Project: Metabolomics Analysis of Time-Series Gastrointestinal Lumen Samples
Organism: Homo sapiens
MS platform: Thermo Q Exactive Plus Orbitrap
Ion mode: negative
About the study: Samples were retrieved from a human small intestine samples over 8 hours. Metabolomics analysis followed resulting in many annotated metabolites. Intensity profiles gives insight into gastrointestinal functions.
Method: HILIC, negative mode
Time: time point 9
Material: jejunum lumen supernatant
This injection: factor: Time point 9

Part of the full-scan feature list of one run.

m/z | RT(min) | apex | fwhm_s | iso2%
449.3560 | 4.85 | 1.0e5 | 5 | -
449.1410 | 4.86 | 1.3e5 | 3 | -
449.1310 | 4.86 | 1.6e5 | 3 | -
899.6249 | 4.87 | 2.0e5 | 3 | -
450.9345 | 4.87 | 1.4e5 | 5 | -
445.6989 | 4.87 | 1.3e5 | 2 | -
486.2777 | 4.87 | 1.2e5 | 7 | -
304.2068 | 4.87 | 1.0e5 | 1 | -
187.9404 | 4.89 | 3.7e5 | 46 | -
130.0493 | 4.89 | 5.0e5 | 5 | -
516.2917 | 4.89 | 1.7e5 | 28 | -
88.0388 | 4.89 | 1.6e5 | 7 | -
294.6182 | 4.89 | 1.1e5 | 10 | -
323.6211 | 4.89 | 9.5e4 | 3 | -
116.0238 | 4.90 | 1.2e5 | 9 | -
235.0812 | 4.90 | 1.4e5 | 3 | -
132.8665 | 4.92 | 4.2e5 | 1 | -
446.2900 | 4.92 | 3.7e5 | 5 | -
75.0072 | 4.92 | 1.0e5 | 12 | -
132.8662 | 4.93 | 4.4e5 | 2 | -
448.4716 | 4.93 | 2.6e5 | 1 | -
231.0502 | 4.95 | 8.3e4 | 2 | -
448.4794 | 4.95 | 4.1e5 | 3 | -
200.0550 | 4.95 | 2.1e5 | 4 | -
540.3348 | 4.95 | 1.7e5 | 2 | -
449.2789 | 4.95 | 1.3e5 | 4 | -
116.0239 | 4.95 | 1.2e5 | 32 | -
449.3368 | 4.96 | 1.6e5 | 4 | -
448.2471 | 4.96 | 1.2e5 | 4 | -
75.0071 | 4.96 | 9.1e4 | 3 | -
449.3559 | 4.96 | 7.8e4 | 5 | -
448.1226 | 4.96 | 2.5e5 | 2 | -
339.0916 | 4.96 | 1.0e5 | 5 | -
214.0167 | 4.97 | 7.6e4 | 5 | -
112.0781 | 4.98 | 5.6e5 | 2 | -
132.8662 | 4.98 | 4.9e5 | 3 | -
112.9840 | 4.99 | 2.9e5 | 9 | -
241.0707 | 5.00 | 2.4e5 | 6 | -
167.0546 | 5.00 | 8.9e4 | 4 | -
194.9955 | 5.01 | 4.4e5 | 4 | -
